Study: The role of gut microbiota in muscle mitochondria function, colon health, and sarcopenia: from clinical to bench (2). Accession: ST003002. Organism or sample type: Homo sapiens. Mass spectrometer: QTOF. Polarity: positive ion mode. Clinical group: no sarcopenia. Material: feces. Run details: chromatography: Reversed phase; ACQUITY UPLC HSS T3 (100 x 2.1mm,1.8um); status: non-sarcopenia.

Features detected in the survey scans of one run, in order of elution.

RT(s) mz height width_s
155 337.2 3.4e2 6
156 114.1 1.2e3 3
156 140.1 7.1e2 2
156 153.1 6.2e2 18
156 234.1 5.2e2 2
156 217.2 4.1e2 8
156 319.1 2.4e3 3
156 314.2 1.1e3 3
156 268.2 9.4e2 2
156 427.1 7.1e2 3
156 180.1 6.3e2 3
156 263.1 5.3e2 6
156 116.1 3.5e2 6
157 158.1 1.7e3 3
157 308.1 4.0e2 4
157 330.2 3.7e2 3
157 257.0 1.3e3 119
157 143.0 9.3e2 32
157 262.2 4.9e2 4
157 226.1 2.9e2 2
158 247.1 1.1e3 4
158 339.2 5.7e2 8
158 349.1 4.5e2 10
158 181.1 2.6e2 5
158 159.0 2.2e3 7
158 210.1 7.0e2 5
158 229.2 6.5e2 5
158 225.1 3.6e2 2
158 252.1 2.9e2 2
159 214.1 1.6e3 3
159 182.1 1.1e3 3
159 281.2 5.1e2 3
159 236.1 4.9e2 2
159 321.1 2.4e3 3
159 290.1 4.3e2 3
160 421.2 1.5e3 3
160 368.2 7.8e2 3
160 348.1 6.9e2 3
160 89.1 5.5e2 2
160 276.2 3.9e2 2
160 291.1 3.0e2 2
160 261.0 2.1e3 3
160 138.1 6.6e2 2
160 166.1 6.1e2 3
160 252.2 5.6e2 4
160 206.1 5.3e2 2
160 155.0 3.6e2 2
160 155.1 3.5e2 9
160 199.1 3.4e2 9
160 154.0 2.6e2 2
160 259.2 2.6e2 2
161 188.2 2.0e3 2
161 215.2 1.3e3 3
161 363.2 7.1e2 4
161 127.1 3.4e2 10
161 228.1 3.3e2 2
161 171.1 3.2e2 3
162 145.1 2.3e3 4
162 130.1 1.3e3 9
162 349.2 8.5e2 3
162 216.2 8.3e2 3
162 222.2 7.3e2 3
162 315.1 5.3e2 3
162 237.2 1.6e3 4
162 294.2 6.4e2 4
162 226.1 5.0e2 7
162 336.2 3.2e2 5
163 86.1 2.4e3 12
163 286.2 1.5e3 3
163 188.2 1.4e3 3
163 272.2 1.3e3 3
163 159.1 1.0e3 3
163 197.1 7.6e2 5
163 468.3 7.6e2 2
163 328.2 2.7e2 5
163 165.1 2.7e2 5
163 159.0 2.0e3 15
163 314.2 1.3e3 3
163 128.1 8.9e2 3
163 170.1 5.5e2 4
163 142.1 4.4e2 2
164 311.1 8.9e2 4
164 359.2 4.5e2 3
164 260.1 1.0e3 2
164 236.2 1.0e3 6
165 264.1 9.2e2 4
165 251.2 7.6e2 1
165 265.1 6.4e2 3
165 215.1 5.0e2 10
165 238.1 3.6e2 9
165 181.0 1.2e3 162
165 120.1 7.1e2 3
165 234.1 6.4e2 5
165 180.1 4.0e2 2
166 210.1 1.2e3 3
166 225.2 7.1e2 6
166 195.1 5.6e2 27
166 263.1 5.6e2 5
166 184.1 4.4e2 2
166 220.1 3.6e2 2
166 113.0 3.3e2 14
166 251.2 1.9e3 3
166 267.2 8.2e2 8
166 97.1 3.5e2 2
167 156.1 1.4e3 7
167 174.1 1.3e3 20
167 259.2 8.7e2 2
167 153.1 8.0e2 35
167 281.1 7.5e2 4
167 174.1 5.6e2 3
167 151.1 4.9e2 61
167 314.2 4.2e2 2
167 259.1 3.4e2 3
167 144.1 9.1e2 3
167 263.1 7.0e2 7
167 156.1 4.3e2 2
167 87.0 3.4e2 8
167 339.2 3.1e2 6
167 249.2 2.7e2 3
167 127.1 2.6e2 2
168 285.2 1.0e3 4
168 201.2 8.5e2 2
168 290.1 5.6e2 3
168 173.2 4.7e2 3
168 141.0 4.6e2 42
168 125.0 3.8e2 19
168 284.1 3.7e2 3
168 157.0 2.2e3 2
168 345.2 5.4e2 5
168 229.1 4.1e2 4
168 324.2 4.1e2 7
168 295.2 3.7e2 3
168 183.1 3.5e2 9
169 252.1 9.5e2 4
169 136.1 5.3e2 5
169 223.1 4.3e2 4
169 315.1 3.3e2 4
169 91.0 3.1e2 4
169 182.1 7.9e2 3
169 332.1 7.7e2 3
169 146.1 7.0e2 6
169 252.1 6.5e2 3
170 214.1 1.7e3 3
170 130.2 1.6e3 2
170 258.1 4.7e2 2
170 172.0 3.4e2 4
170 97.1 2.8e2 2
170 211.1 1.1e3 8
170 200.0 7.4e2 3
170 300.1 5.0e2 2
170 253.2 3.0e2 3
170 241.1 2.8e2 7
171 198.0 1.6e3 3
171 318.1 1.3e3 3
171 250.1 9.0e2 2
171 169.0 9.0e2 6
171 302.2 5.7e2 3
171 238.1 4.8e2 3
171 77.0 4.6e2 2
171 141.0 4.3e2 15
171 246.2 3.8e2 3
171 229.2 3.1e2 3
171 363.2 1.3e3 3
171 156.1 1.1e3 13
171 358.2 9.2e2 3
171 94.0 4.0e2 36
171 126.0 3.3e2 7
172 227.1 7.9e2 4
172 306.2 7.9e2 3
172 334.2 6.6e2 4
172 275.1 3.3e2 2
172 137.0 3.0e2 9
172 237.2 1.1e3 4
172 244.1 1.1e3 3
172 212.1 1.1e3 3
172 307.2 4.7e2 3
172 293.1 3.4e2 9
172 377.2 2.9e2 2
173 321.2 1.5e3 4
173 210.1 4.2e2 4
173 171.1 3.9e2 13
173 91.1 3.6e2 5
173 191.0 3.2e2 11
173 365.2 2.2e3 3
173 292.2 4.7e2 4
173 113.0 3.6e2 6
174 298.2 1.0e3 5
174 224.1 7.4e2 3
174 93.1 3.0e2 9
174 290.0 2.8e2 3
174 157.0 2.1e3 5
174 296.1 1.3e3 2
174 305.2 8.2e2 5
174 340.1 7.8e2 8
175 303.1 1.7e3 4
175 143.0 9.2e2 41
175 357.2 8.7e2 3
175 351.2 6.3e2 8
175 72.0 3.3e2 20
175 144.1 1.3e3 4
175 272.1 9.9e2 3
175 251.2 7.0e2 4
175 202.1 6.4e2 3
176 104.1 2.0e3 2
176 319.2 1.8e3 6
176 217.1 1.1e3 3
176 331.2 7.4e2 4
176 332.1 5.1e2 2
176 216.1 4.9e2 2
176 225.1 4.3e2 16
176 155.1 4.2e2 8
176 127.1 2.9e2 2
176 383.3 1.2e3 4
176 435.2 1.0e3 3
176 270.1 8.2e2 6
176 378.2 7.3e2 3
176 253.1 2.8e2 4
176 350.2 2.7e2 2
177 157.0 2.0e3 10
177 180.1 2.0e3 3
177 231.2 1.1e3 3
177 263.1 8.4e2 6
177 308.2 6.9e2 4
177 175.0 5.4e2 6
177 184.1 4.4e2 4
177 81.0 4.2e2 44
177 72.1 4.0e2 7
177 211.2 3.9e2 2
177 274.2 3.6e2 5
177 298.1 1.7e3 3
177 287.1 7.3e2 5
177 300.1 5.7e2 3
177 167.1 5.5e2 18
177 162.1 5.1e2 2
177 191.2 4.7e2 9
177 166.1 4.7e2 2
177 322.2 4.6e2 2
177 243.1 3.6e2 2
177 237.2 3.5e2 9
177 279.2 3.1e2 4
178 315.2 4.5e2 9
178 227.1 4.5e2 10
178 165.1 3.1e2 9
178 169.1 3.0e2 5
178 93.1 2.9e2 5
178 247.1 4.1e2 10
178 139.1 3.9e2 6
178 97.1 3.9e2 4
178 127.1 3.6e2 4
179 463.3 8.1e2 5
179 338.2 6.5e2 5
179 295.2 5.3e2 8
179 148.1 4.2e2 2
179 141.1 3.8e2 12
179 159.0 1.8e3 43
179 138.1 5.8e2 2
179 237.1 5.1e2 24
179 313.2 3.8e2 5
179 113.1 3.3e2 3
180 273.2 1.3e3 2
180 204.1 1.1e3 3
180 294.1 4.7e2 2
180 337.2 4.7e2 11
180 198.1 3.5e2 6
180 340.2 1.2e3 3
180 207.1 6.8e2 7
180 281.1 3.8e2 9
181 185.1 2.2e3 3
181 269.1 1.5e3 3
181 234.1 9.8e2 3
181 428.2 7.3e2 2
181 126.1 5.6e2 3
181 348.2 4.8e2 3
181 271.2 4.7e2 5
181 193.1 4.1e2 48
181 197.1 4.1e2 14
181 433.2 8.8e2 3
181 224.1 5.3e2 2
181 291.1 3.6e2 4
181 97.1 3.3e2 2
182 349.2 2.1e3 3
182 113.1 1.6e3 3
182 173.1 1.2e3 3
182 191.1 1.2e3 3
182 164.1 8.0e2 3
182 167.1 6.9e2 4
182 264.1 5.9e2 3
182 283.1 4.7e2 6
182 246.1 4.3e2 4
182 295.2 4.2e2 4
182 107.1 4.0e2 8
182 355.2 3.9e2 5
182 84.1 3.9e2 8
182 146.1 3.2e2 8
182 268.1 2.3e2 5
182 185.1 2.1e3 3
182 82.1 1.9e3 3
182 311.2 1.7e3 3
182 223.0 1.2e3 3
182 217.2 9.2e2 3
182 111.1 7.4e2 4
182 376.2 7.4e2 4
182 264.1 6.2e2 3
182 109.1 4.7e2 36
182 114.0 4.2e2 7
182 299.2 3.6e2 3
182 304.2 3.1e2 4
183 209.1 9.4e2 7
183 265.1 7.9e2 21
183 273.2 7.7e2 5
183 95.1 7.5e2 4
183 435.2 7.0e2 2
183 249.1 5.6e2 12
183 263.1 5.5e2 6
183 236.2 1.4e3 5
183 267.1 1.1e3 18
183 266.2 9.8e2 5
183 402.2 9.3e2 2
183 407.2 7.1e2 3
183 227.1 6.6e2 18
183 212.1 5.1e2 3
183 249.2 4.6e2 5
183 472.2 4.6e2 4
184 214.1 1.9e3 3
184 199.0 1.1e3 3
184 194.1 6.1e2 2
184 188.1 5.2e2 3
184 255.1 4.8e2 39
184 205.0 4.4e2 2
184 283.1 4.2e2 8
185 371.2 1.7e3 3
185 409.2 1.5e3 3
185 329.1 5.4e2 2
185 143.1 4.9e2 3
185 202.0 4.4e2 3
185 168.1 3.7e2 2
185 320.2 2.2e3 3
185 127.0 1.8e3 3
185 275.1 1.1e3 3
185 279.2 1.0e3 4
185 272.0 8.2e2 3
185 239.1 6.8e2 4
185 168.0 6.2e2 3
185 243.0 5.5e2 4
185 298.1 5.5e2 2
185 120.1 4.0e2 3
185 295.2 3.8e2 3
185 184.0 3.0e2 2
186 167.1 9.7e2 4
186 384.2 8.4e2 3
186 258.1 6.5e2 3
186 144.1 4.0e2 5
186 91.1 3.4e2 5
186 278.2 1.4e3 5
186 207.1 1.1e3 16
186 211.1 5.2e2 22
186 223.1 5.1e2 16
187 130.1 2.3e3 4
187 239.1 1.3e3 3
187 187.1 7.2e2 22
187 165.1 6.1e2 18
187 251.2 3.6e2 2
187 118.1 3.2e2 3
187 479.2 3.1e2 3
187 149.1 3.0e2 4
187 72.0 2.7e2 6
187 263.1 3.5e2 8
187 85.1 3.0e2 2
187 160.0 2.9e2 10
188 247.1 1.0e3 4
188 209.1 7.5e2 9
188 213.1 5.9e2 34
188 363.2 5.2e2 7
188 330.2 5.0e2 7
188 188.1 4.9e2 4
188 306.2 3.4e2 3
188 145.1 2.9e2 9
188 306.2 4.7e2 4
188 127.1 3.4e2 13
189 308.2 1.6e3 3
189 237.2 1.1e3 3
189 405.3 6.7e2 4
189 132.0 6.6e2 2
189 175.0 5.1e2 19
189 159.1 4.9e2 2
189 171.1 3.8e2 10
189 79.1 3.5e2 9
189 210.1 3.0e2 3
189 157.0 1.8e3 54
189 475.3 1.0e3 4
189 336.2 7.0e2 4
189 95.0 6.2e2 13
189 271.1 4.8e2 8
190 244.1 1.3e3 2
190 377.1 9.8e2 2
190 354.1 5.2e2 5
190 315.2 3.3e2 7
190 292.2 3.1e2 2
190 158.1 1.9e3 3
190 130.1 8.6e2 17
